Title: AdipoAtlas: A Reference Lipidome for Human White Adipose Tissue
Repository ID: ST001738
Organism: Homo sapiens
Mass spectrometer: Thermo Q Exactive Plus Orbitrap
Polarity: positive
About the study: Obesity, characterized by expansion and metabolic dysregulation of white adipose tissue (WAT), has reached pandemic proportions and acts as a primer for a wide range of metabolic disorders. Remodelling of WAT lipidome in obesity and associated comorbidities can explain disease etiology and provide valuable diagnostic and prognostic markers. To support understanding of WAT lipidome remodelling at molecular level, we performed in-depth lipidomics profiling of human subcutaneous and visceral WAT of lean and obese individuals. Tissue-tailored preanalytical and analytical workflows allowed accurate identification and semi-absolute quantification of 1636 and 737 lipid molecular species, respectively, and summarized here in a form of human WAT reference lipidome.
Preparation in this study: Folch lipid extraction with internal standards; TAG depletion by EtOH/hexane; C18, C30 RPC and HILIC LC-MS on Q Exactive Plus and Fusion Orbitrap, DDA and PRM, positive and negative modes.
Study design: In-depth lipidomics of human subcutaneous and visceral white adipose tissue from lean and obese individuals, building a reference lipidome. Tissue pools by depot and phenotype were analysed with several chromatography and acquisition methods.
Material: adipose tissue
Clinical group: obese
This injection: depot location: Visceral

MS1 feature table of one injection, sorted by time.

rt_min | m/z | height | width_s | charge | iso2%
13.43 | 177.055 | 1.7e6 | 3 | - | -
13.43 | 125.986 | 1.2e6 | 90 | 1 | -
13.44 | 118.065 | 2.0e6 | 3 | - | -
13.44 | 223.096 | 8.4e5 | 3 | - | -
13.46 | 431.352 | 7.3e5 | 12 | 1 | -
13.48 | 102.092 | 3.6e6 | 12 | - | -
13.48 | 177.055 | 1.6e6 | 4 | - | -
13.50 | 100.076 | 5.8e6 | 6 | - | -
13.52 | 159.030 | 8.3e5 | 19 | - | -
13.53 | 141.000 | 4.5e6 | 9 | - | -
13.53 | 118.065 | 2.2e6 | 5 | - | -
13.53 | 214.084 | 1.4e6 | 13 | - | -
13.55 | 141.000 | 4.0e6 | 3 | - | -
13.55 | 103.956 | 1.6e6 | 13 | - | -
13.55 | 215.089 | 1.3e6 | 35 | - | -
13.55 | 670.467 | 8.0e5 | 9 | - | -
13.57 | 216.923 | 8.3e5 | 39 | - | -
13.58 | 102.092 | 3.0e6 | 2 | - | -
13.58 | 118.065 | 2.1e6 | 2 | - | -
13.58 | 164.013 | 9.8e5 | 9 | - | -
13.58 | 511.423 | 6.8e5 | 9 | - | -
13.59 | 447.383 | 2.7e6 | 21 | 1 | 6
13.59 | 223.096 | 9.5e5 | 18 | - | -
13.60 | 177.055 | 1.8e6 | 5 | - | -
13.60 | 118.065 | 2.0e6 | 2 | - | -
13.60 | 489.441 | 1.6e6 | 9 | 1 | -
13.61 | 210.058 | 9.0e5 | 234 | - | -
13.63 | 141.000 | 4.3e6 | 4 | - | -
13.64 | 118.065 | 2.2e6 | 4 | - | -
13.64 | 362.926 | 5.3e5 | 92 | - | -
13.65 | 696.483 | 5.9e5 | 8 | - | -
13.66 | 146.980 | 4.8e6 | 26 | - | -
13.66 | 419.319 | 1.6e6 | 10 | - | -
13.66 | 220.934 | 1.2e6 | 133 | - | -
13.66 | 164.013 | 9.1e5 | 5 | - | -
13.66 | 105.954 | 7.6e5 | 91 | - | -
13.67 | 160.023 | 6.0e5 | 21 | - | -
13.67 | 215.095 | 5.5e5 | 6 | - | -
13.68 | 226.951 | 3.0e6 | 179 | - | -
13.68 | 441.301 | 6.0e5 | 10 | - | -
13.71 | 141.000 | 4.1e6 | 5 | - | -
13.71 | 114.092 | 1.3e6 | 8 | - | -
13.71 | 158.964 | 7.9e5 | 105 | - | -
13.73 | 164.013 | 9.4e5 | 3 | - | -
13.73 | 160.023 | 6.4e5 | 8 | - | -
13.74 | 214.084 | 1.5e6 | 12 | - | -
13.75 | 216.923 | 8.4e5 | 13 | - | -
13.76 | 214.095 | 1.4e6 | 44 | - | -
13.79 | 236.071 | 7.7e5 | 44 | 1 | -
13.79 | 141.000 | 4.4e6 | 7 | - | -
13.79 | 223.096 | 9.0e5 | 3 | - | -
13.79 | 215.087 | 6.8e5 | 66 | - | -
13.80 | 103.956 | 1.6e6 | 32 | - | -
13.81 | 164.013 | 8.9e5 | 4 | - | -
13.82 | 118.065 | 2.0e6 | 3 | - | -
13.82 | 121.966 | 8.8e5 | 38 | - | -
13.83 | 479.371 | 8.8e5 | 10 | 1 | -
13.83 | 164.921 | 8.7e5 | 35 | - | -
13.84 | 177.055 | 1.9e6 | 19 | - | -
13.84 | 223.096 | 9.0e5 | 4 | - | -
13.86 | 159.011 | 1.5e6 | 66 | - | -
13.86 | 159.030 | 8.7e5 | 6 | - | -
13.86 | 160.023 | 6.4e5 | 21 | - | -
13.87 | 214.095 | 1.1e6 | 10 | - | -
13.88 | 164.013 | 9.1e5 | 9 | - | -
13.88 | 145.985 | 5.8e5 | 187 | - | -
13.90 | 212.074 | 2.0e6 | 39 | - | -
13.90 | 214.085 | 1.6e6 | 19 | - | -
13.90 | 223.096 | 8.1e5 | 4 | - | -
13.93 | 146.980 | 4.9e6 | 17 | - | -
13.94 | 159.030 | 8.0e5 | 5 | - | -
13.95 | 118.065 | 2.0e6 | 6 | - | -
13.96 | 177.055 | 1.7e6 | 2 | - | -
13.96 | 223.096 | 9.3e5 | 9 | - | -
13.98 | 288.922 | 1.8e6 | 120 | 1 | -
13.98 | 177.055 | 1.7e6 | 4 | - | -
13.99 | 141.000 | 4.6e6 | 17 | - | -
14.00 | 164.013 | 9.8e5 | 6 | - | -
14.00 | 164.921 | 8.6e5 | 44 | - | -
14.02 | 216.923 | 8.4e5 | 17 | - | -
14.04 | 118.065 | 2.1e6 | 18 | - | -
14.04 | 424.897 | 5.6e5 | 87 | - | -
14.05 | 505.386 | 1.2e6 | 11 | 1 | 8
14.08 | 102.092 | 3.9e6 | 34 | - | -
14.08 | 164.013 | 1.0e6 | 15 | 1 | -
14.09 | 395.331 | 6.9e5 | 10 | 1 | -
14.11 | 177.055 | 1.8e6 | 10 | - | -
14.13 | 159.030 | 9.5e5 | 18 | - | -
14.13 | 216.923 | 7.7e5 | 4 | - | -
14.14 | 223.096 | 8.8e5 | 4 | - | -
14.14 | 445.368 | 7.5e5 | 22 | - | -
14.15 | 388.355 | 1.1e6 | 11 | 1 | -
14.16 | 487.376 | 4.0e6 | 11 | 1 | 6
14.16 | 419.352 | 2.3e6 | 12 | 1 | -
14.16 | 503.350 | 1.0e6 | 12 | 1 | -
14.16 | 510.452 | 8.6e5 | 11 | 1 | -
14.17 | 146.980 | 4.9e6 | 23 | - | -
14.17 | 356.909 | 6.9e5 | 108 | - | -
14.18 | 121.966 | 7.3e5 | 3 | - | -
14.19 | 401.341 | 1.3e6 | 12 | - | -
14.20 | 141.000 | 4.1e6 | 3 | - | -
14.20 | 101.080 | 5.8e5 | 31 | - | -
14.23 | 214.085 | 1.3e6 | 11 | - | -
14.24 | 114.092 | 1.3e6 | 36 | - | -
14.24 | 516.426 | 5.0e5 | 9 | 1 | -
14.25 | 177.055 | 1.8e6 | 5 | - | -
14.25 | 216.923 | 8.3e5 | 40 | - | -
14.27 | 141.000 | 4.4e6 | 4 | - | -
14.27 | 214.084 | 1.3e6 | 8 | - | -
14.27 | 121.966 | 7.0e5 | 6 | - | -
14.27 | 160.023 | 6.3e5 | 24 | - | -
14.28 | 149.023 | 1.9e6 | 60 | - | -
14.29 | 118.065 | 2.1e6 | 6 | - | -
14.30 | 102.092 | 3.4e6 | 26 | - | -
14.30 | 214.095 | 1.2e6 | 39 | - | -
14.30 | 215.089 | 1.2e6 | 33 | - | -
14.30 | 223.096 | 9.2e5 | 9 | - | -
14.34 | 166.011 | 5.0e5 | 252 | - | -
14.35 | 531.402 | 5.4e5 | 19 | 1 | -
14.36 | 447.383 | 1.9e6 | 12 | 1 | 5
14.36 | 105.954 | 6.5e5 | 8 | - | -
14.37 | 164.013 | 8.5e5 | 2 | - | -
14.38 | 118.065 | 2.2e6 | 8 | - | -
14.38 | 177.055 | 1.9e6 | 6 | - | -
14.38 | 121.966 | 6.6e5 | 7 | - | -
14.39 | 341.361 | 2.9e6 | 11 | 1 | -
14.39 | 171.149 | 6.3e5 | 15 | - | -
14.41 | 466.453 | 7.2e5 | 10 | - | -
14.42 | 114.092 | 1.3e6 | 9 | - | -
14.43 | 141.000 | 4.8e6 | 9 | - | -
14.43 | 215.089 | 1.5e6 | 8 | - | -
14.43 | 214.084 | 1.4e6 | 22 | - | -
14.43 | 159.030 | 1.1e6 | 23 | - | -
14.43 | 121.966 | 6.9e5 | 6 | - | -
14.43 | 985.887 | 4.1e6 | 8 | 1 | 21
14.43 | 520.413 | 3.6e6 | 15 | 1 | 7
14.44 | 177.055 | 1.8e6 | 6 | - | -
14.46 | 125.986 | 1.0e6 | 9 | - | -
14.47 | 199.189 | 1.6e6 | 9 | 1 | -
14.49 | 141.000 | 4.0e6 | 5 | - | -
14.49 | 212.074 | 2.0e6 | 10 | - | -
14.53 | 428.365 | 1.5e6 | 14 | - | -
14.53 | 462.361 | 8.8e5 | 10 | - | -
14.55 | 118.065 | 2.1e6 | 5 | - | -
14.57 | 121.966 | 6.9e5 | 6 | - | -
14.59 | 149.023 | 1.9e6 | 13 | - | -
14.60 | 102.092 | 2.8e6 | 3 | - | -
14.60 | 530.454 | 8.3e5 | 9 | - | -
14.60 | 165.091 | 6.9e5 | 13 | - | -
14.62 | 141.000 | 4.4e6 | 6 | - | -
14.62 | 118.065 | 2.0e6 | 3 | - | -
14.62 | 383.331 | 1.7e6 | 13 | - | -
14.62 | 103.956 | 1.5e6 | 29 | - | -
14.62 | 160.023 | 6.2e5 | 6 | - | -
14.67 | 102.092 | 3.0e6 | 2 | - | -
14.67 | 384.334 | 5.1e5 | 13 | 1 | -
14.68 | 114.092 | 1.4e6 | 10 | - | -
14.68 | 214.096 | 1.1e6 | 3 | - | -
14.69 | 697.525 | 2.9e6 | 17 | 1 | -
14.69 | 184.073 | 9.7e5 | 12 | - | -
14.69 | 765.512 | 9.0e5 | 13 | 1 | 11
14.71 | 212.074 | 1.8e6 | 9 | - | -
14.71 | 214.085 | 1.3e6 | 9 | - | -
14.74 | 141.000 | 3.7e6 | 2 | - | -
14.77 | 102.092 | 2.6e6 | 2 | - | -
14.77 | 214.095 | 1.4e6 | 7 | - | -
14.77 | 214.085 | 1.3e6 | 7 | - | -
14.77 | 105.954 | 6.8e5 | 51 | - | -
14.79 | 141.000 | 4.2e6 | 4 | - | -
14.79 | 212.074 | 1.9e6 | 6 | - | -
14.79 | 214.084 | 1.3e6 | 6 | - | -
14.83 | 791.528 | 1.4e6 | 9 | 1 | 15
14.83 | 184.073 | 1.4e6 | 5 | 1 | -
14.83 | 164.013 | 1.0e6 | 35 | - | -
14.83 | 678.506 | 8.7e5 | 13 | 1 | 14
14.83 | 739.514 | 6.9e5 | 7 | 1 | -
14.84 | 409.310 | 3.4e6 | 11 | - | -
14.84 | 149.023 | 1.8e6 | 7 | - | -
14.84 | 557.417 | 8.8e5 | 9 | 1 | 10
14.87 | 141.000 | 4.3e6 | 4 | - | -
14.87 | 159.030 | 1.0e6 | 8 | 1 | -
14.88 | 184.073 | 1.2e6 | 7 | - | -
14.88 | 410.313 | 9.8e5 | 11 | - | -
14.90 | 102.092 | 3.4e6 | 8 | - | -
14.91 | 121.966 | 6.7e5 | 7 | - | -
14.92 | 214.084 | 1.5e6 | 13 | - | -
14.94 | 171.149 | 6.6e5 | 28 | - | -
14.96 | 114.092 | 1.3e6 | 6 | - | -
14.97 | 522.428 | 3.8e6 | 13 | 1 | 7
14.97 | 121.966 | 5.3e5 | 3 | - | -
14.98 | 989.918 | 4.5e6 | 8 | 1 | 25
14.98 | 704.522 | 3.1e6 | 13 | 1 | 11
14.98 | 530.441 | 1.0e6 | 8 | 1 | -
14.99 | 212.074 | 2.0e6 | 9 | - | -
14.99 | 199.189 | 1.6e6 | 27 | - | -
15.01 | 100.076 | 5.9e6 | 2 | - | -
15.01 | 102.092 | 4.0e6 | 8 | - | -
15.01 | 486.479 | 2.4e6 | 10 | - | -
15.01 | 149.023 | 1.8e6 | 5 | - | -
15.02 | 121.966 | 7.7e5 | 15 | - | -
